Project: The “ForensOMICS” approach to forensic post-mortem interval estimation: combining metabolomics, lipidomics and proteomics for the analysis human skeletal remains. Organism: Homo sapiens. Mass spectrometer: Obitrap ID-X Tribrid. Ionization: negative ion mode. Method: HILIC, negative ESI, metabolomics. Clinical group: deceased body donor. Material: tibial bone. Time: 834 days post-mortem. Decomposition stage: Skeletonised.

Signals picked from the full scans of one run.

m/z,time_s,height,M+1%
1103.601,236,1.7e5,73
774.536,236,1.3e5,-
451.339,236,9.7e4,-
1163.627,236,9.0e4,71
1171.587,236,5.9e4,72
441.357,236,4.0e4,-
1101.910,236,3.4e4,58
1149.591,237,1.5e5,79
803.512,237,1.5e5,52
715.625,237,1.2e5,51
1073.878,237,1.0e5,72
564.342,237,9.4e4,35
689.517,237,7.2e4,49
829.711,237,6.2e4,52
661.329,237,4.3e4,46
568.402,237,7.5e4,57
779.550,237,5.0e4,47
682.488,237,4.8e4,69
1016.624,237,4.7e4,-
1066.640,238,1.8e5,68
1051.608,238,1.7e5,-
1065.636,238,1.7e5,-
1078.623,238,7.4e4,74
1129.618,238,4.8e4,77
409.367,238,4.7e4,-
1175.612,238,4.6e4,71
1003.642,238,4.3e4,-
1048.618,238,3.5e4,-
1075.665,239,8.7e4,-
775.539,239,5.3e4,-
439.414,239,4.6e4,39
1015.623,239,4.5e4,-
757.521,239,3.8e4,-
543.358,239,3.8e4,-
457.269,239,9.0e4,39
867.602,240,4.4e4,62
691.453,240,4.0e4,-
661.373,240,9.4e4,36
561.368,240,7.5e4,36
1007.672,240,3.5e4,67
644.383,241,1.4e5,45
604.459,241,1.8e5,39
616.459,241,8.1e4,40
1001.629,241,7.1e4,-
461.361,241,4.0e4,-
717.468,243,1.8e5,53
1061.878,243,1.6e5,86
368.294,243,1.3e5,37
1115.925,243,7.5e4,-
835.508,243,6.4e4,52
889.590,243,4.7e4,-
971.702,243,4.6e4,59
664.488,243,4.1e4,-
853.588,243,4.0e4,-
670.399,243,3.5e4,-
423.310,243,1.4e5,31
527.362,243,8.0e4,36
1002.633,243,4.9e4,-
677.518,244,1.7e5,56
495.336,244,1.7e5,41
459.325,244,1.2e5,40
605.440,244,1.0e5,38
1097.650,244,9.1e4,74
477.320,244,7.1e4,-
757.446,244,5.2e4,36
742.546,244,1.5e5,53
1087.622,244,1.1e5,72
579.497,244,1.0e5,-
815.516,244,5.5e4,-
823.450,244,5.0e4,50
573.368,244,5.0e4,37
574.326,245,7.0e4,41
559.346,246,1.1e5,-
1089.903,246,5.9e4,-
459.349,246,5.8e4,-
1116.928,246,5.7e4,-
580.500,246,5.6e4,-
791.554,246,3.7e4,-
743.516,247,1.1e5,19
819.534,247,1.0e5,-
861.523,247,8.1e4,-
786.462,247,3.9e4,-
998.720,247,3.6e4,-
441.289,247,7.4e4,-
517.472,247,3.6e4,-
785.459,248,5.7e4,-
783.461,248,4.9e4,48
793.567,249,1.4e5,54
1087.894,249,1.2e5,76
843.550,249,8.2e4,48
1167.957,249,8.2e4,71
1141.941,249,7.6e4,94
1054.639,249,5.2e4,-
915.606,249,4.2e4,55
798.557,249,4.0e4,-
997.718,249,3.9e4,-
805.567,249,3.5e4,67
1013.659,250,1.5e5,51
1051.635,250,1.3e5,-
996.675,250,9.2e4,-
764.534,250,7.3e4,-
985.643,250,6.7e4,-
477.357,250,5.9e4,-
521.456,250,5.5e4,-
607.455,250,5.2e4,53
849.465,250,5.1e4,76
523.362,250,4.8e4,-
975.681,250,4.7e4,-
369.298,250,4.5e4,-
862.527,250,4.3e4,-
1114.641,250,3.5e4,-
549.368,250,6.1e4,47
441.107,250,5.3e4,-
1053.634,251,1.0e5,-
505.331,251,3.6e4,-
1015.836,251,3.4e4,-
540.351,251,3.4e4,-
368.294,252,1.6e5,-
1169.686,252,1.4e5,90
995.672,252,1.2e5,-
1103.601,252,1.1e5,74
1055.635,252,7.8e4,43
1016.839,252,5.4e4,-
986.647,252,5.2e4,87
1064.667,252,5.2e4,-
1092.655,252,4.9e4,49
1003.625,252,4.5e4,94
679.514,252,4.0e4,52
425.398,252,3.9e4,-
1163.617,252,3.8e4,84
797.553,252,3.7e4,-
479.371,252,3.6e4,-
606.321,252,3.5e4,-
771.537,252,3.5e4,-
1052.604,252,2.1e5,-
1039.611,252,1.6e5,73
531.487,252,1.3e5,37
1066.634,252,1.3e5,89
382.273,252,1.2e5,23
1075.661,252,8.7e4,94
1149.591,252,8.3e4,57
412.386,252,8.1e4,-
1038.679,252,7.2e4,-
547.352,252,5.0e4,-
765.530,252,4.8e4,-
452.860,252,4.7e4,-
1080.652,252,4.4e4,62
1189.642,252,3.5e4,96
989.606,253,1.6e5,67
1051.596,253,3.9e4,-
1171.586,253,3.7e4,99
820.184,253,9.1e4,76
793.165,253,7.2e4,66
475.414,253,3.5e4,-
440.417,254,1.3e5,-
521.419,254,7.8e4,47
610.503,254,6.1e4,-
495.367,254,5.7e4,-
664.561,254,3.7e4,-
775.557,254,1.2e5,-
707.508,254,1.0e5,54
1156.959,254,5.1e4,-
1151.701,254,4.4e4,-
1075.894,255,9.8e4,68
1003.836,255,8.1e4,70
497.352,255,5.0e4,42
903.605,255,4.5e4,-
1103.922,255,3.7e4,-
837.465,256,7.8e4,49
867.603,256,7.5e4,58
985.717,256,6.9e4,65
773.460,256,6.1e4,-
1131.955,256,6.0e4,57
771.461,256,4.7e4,-
803.519,256,4.0e4,60
849.523,256,9.1e4,50
1155.956,256,4.7e4,-
547.315,256,4.7e4,-
599.425,257,3.7e4,40
503.326,257,5.3e4,-
1029.852,257,4.3e4,-
646.478,258,4.1e4,56
1054.712,258,3.5e4,-
718.553,259,1.3e5,24
541.482,259,1.1e5,39
808.586,259,1.1e5,-
1101.910,259,7.2e4,71
858.569,259,5.8e4,-
929.622,259,4.7e4,-
642.475,259,4.6e4,47
800.479,259,3.7e4,-
899.530,259,3.7e4,-
1123.665,259,3.4e4,-
875.539,259,1.0e5,58
588.465,259,8.5e4,32
531.438,259,8.4e4,51
797.477,259,6.3e4,48
1011.732,259,5.6e4,-
648.493,259,5.3e4,-
1115.925,259,3.9e4,70
410.304,259,3.9e4,-
807.582,260,2.1e5,-
863.480,260,6.7e4,54
723.525,260,6.5e4,-
473.352,260,5.4e4,34
829.534,260,5.2e4,60
809.589,260,4.3e4,-
529.342,260,4.2e4,43
503.409,260,4.2e4,-
1087.623,260,4.1e4,78
1181.972,260,4.0e4,-
1129.940,260,3.8e4,-
618.475,261,1.3e5,36
857.566,261,1.2e5,-
799.475,261,6.6e4,-
531.403,261,5.7e4,-
489.429,261,4.7e4,-
1012.734,261,4.6e4,-
713.497,261,3.5e4,53
486.402,262,5.9e4,-
546.332,262,4.0e4,-
1097.648,262,3.5e4,-
382.273,263,1.2e5,29
485.398,263,1.5e5,-
1026.609,263,4.7e4,-
397.367,264,2.0e5,-
507.367,264,1.7e5,34
577.481,264,5.2e4,-
991.775,264,5.0e4,71
561.368,264,4.5e4,46
546.506,264,4.1e4,-
1025.606,265,7.0e4,-
545.503,265,6.9e4,-
909.675,265,5.0e4,72
1027.606,265,4.0e4,-
1066.637,265,1.2e5,93
1053.634,265,1.1e5,54
1079.652,265,9.8e4,81
1089.680,265,5.3e4,77
632.490,265,4.2e4,-
1075.655,266,1.1e5,67
1051.631,266,9.6e4,-
459.325,266,9.4e4,37
451.414,266,4.2e4,-
551.466,266,3.4e4,-
1065.636,267,1.6e5,-
398.370,267,6.2e4,-
377.294,268,6.6e4,-
487.331,268,4.0e4,-
701.474,268,6.1e4,-
728.492,268,5.7e4,-
1063.657,268,5.5e4,65
539.466,269,6.3e4,38
1039.601,269,6.2e4,74
580.471,269,5.9e4,49
903.548,269,5.6e4,61
1111.643,269,4.1e4,61
1121.671,269,3.7e4,55
1033.785,269,4.2e4,72
536.503,272,1.4e5,42
556.467,272,4.5e4,-
511.367,272,4.7e4,29
653.454,272,4.3e4,44
539.477,272,4.2e4,43
727.512,273,1.4e5,-
779.544,273,8.7e4,-
497.398,273,4.0e4,-
369.084,273,4.1e4,-
738.544,274,1.1e5,28
575.433,274,3.8e4,-
881.537,274,6.8e4,48
403.310,274,4.2e4,-
644.490,274,3.7e4,-
593.404,274,3.5e4,31
789.572,275,1.4e5,54
728.515,275,5.7e4,-
646.477,276,3.8e4,-
1039.619,276,9.9e4,59
1123.666,276,8.6e4,75
649.500,276,5.4e4,46
473.362,277,9.0e4,-
579.497,277,9.4e4,51
412.121,277,5.8e4,-
1113.637,278,1.1e5,78
619.307,278,6.6e4,48
562.518,278,7.8e4,44
522.321,279,4.9e4,50
620.451,279,4.7e4,-
509.431,279,3.7e4,-
1025.675,280,5.6e4,82
559.519,280,9.6e4,49
1035.703,281,9.8e4,75
602.480,281,5.9e4,41
445.305,282,2.0e5,38
542.292,282,7.3e4,-
496.302,282,6.1e4,34
1009.687,282,4.3e4,59
999.660,282,3.5e4,-
418.286,283,9.2e4,20
1091.687,283,4.7e4,-
730.328,283,4.4e4,-
1107.674,283,3.9e4,57
662.839,283,4.1e4,-
543.299,284,3.9e4,-
1089.681,285,1.8e5,74
1177.642,285,1.2e5,63
1082.656,285,1.2e5,35
597.410,285,1.1e5,37
497.352,285,5.4e4,45
715.490,286,1.0e5,39
1106.670,286,7.6e4,-
461.304,286,6.3e4,39
742.508,286,5.4e4,-
1017.658,286,3.5e4,71
725.519,287,4.0e4,56
793.506,287,3.8e4,49
1119.717,287,6.8e4,58
614.400,287,5.8e4,48
711.387,287,4.0e4,-
741.528,288,1.9e5,32
605.440,288,8.5e4,-
865.533,288,1.2e5,80
819.543,288,6.1e4,46
560.347,288,5.8e4,-
605.334,288,4.7e4,-
845.559,289,6.6e4,-
1118.720,289,4.4e4,-
1082.743,289,4.3e4,-
595.411,289,3.4e4,-
794.562,291,8.2e4,45
773.376,291,5.0e4,41
816.583,291,3.5e4,46
891.548,292,1.2e5,79
974.685,292,9.9e4,82
947.666,292,9.4e4,68
581.503,292,9.1e4,41
983.710,292,6.7e4,73
973.681,292,5.8e4,-
621.344,292,5.0e4,46
467.304,292,4.9e4,-
1127.652,292,1.5e5,84
1137.681,292,1.3e5,69
957.695,292,8.9e4,91
1000.700,292,4.3e4,93
846.562,292,3.4e4,-
501.393,293,1.9e5,39
691.534,293,1.0e5,47
524.357,293,6.8e4,37
757.532,293,3.7e4,-
1021.687,293,3.6e4,75
724.810,293,3.4e4,-
772.374,294,6.9e4,-
497.338,294,6.6e4,32
1111.665,294,1.6e5,86
776.551,294,1.2e5,-
510.282,294,5.6e4,-
1157.971,294,4.8e4,79
538.424,294,4.5e4,38
771.688,294,4.2e4,-
1131.955,294,3.9e4,73
785.522,294,3.7e4,-
488.892,294,3.5e4,-
880.539,294,3.5e4,-
802.567,295,1.6e5,47
717.549,295,8.1e4,60
432.265,295,6.0e4,-
656.823,295,4.7e4,-
505.331,295,3.8e4,-
556.271,295,5.6e4,53
756.529,296,1.7e5,-
459.285,296,1.7e5,31
784.519,296,8.1e4,-
881.504,296,4.9e4,64
558.450,296,4.5e4,38
545.373,296,3.7e4,-
782.553,296,5.2e4,-
807.582,296,4.1e4,-
757.499,296,3.7e4,-
425.398,296,3.6e4,-
879.537,297,1.2e5,-
575.347,297,5.0e4,-
1031.675,297,4.2e4,-
833.551,297,3.7e4,-
646.478,298,1.6e5,39
1053.618,298,1.1e5,62
607.419,298,6.2e4,48
467.445,298,4.2e4,-
1103.697,298,1.8e5,78
573.534,298,3.7e4,-
653.509,299,1.8e5,47
1191.658,299,9.8e4,116
1017.638,299,3.7e4,64
1120.687,299,5.9e4,95
1171.686,299,4.0e4,61
619.419,299,3.8e4,-
693.529,300,7.5e4,-
584.466,300,3.9e4,48
607.455,301,4.5e4,-
761.543,301,3.6e4,-
1035.703,302,3.6e4,-
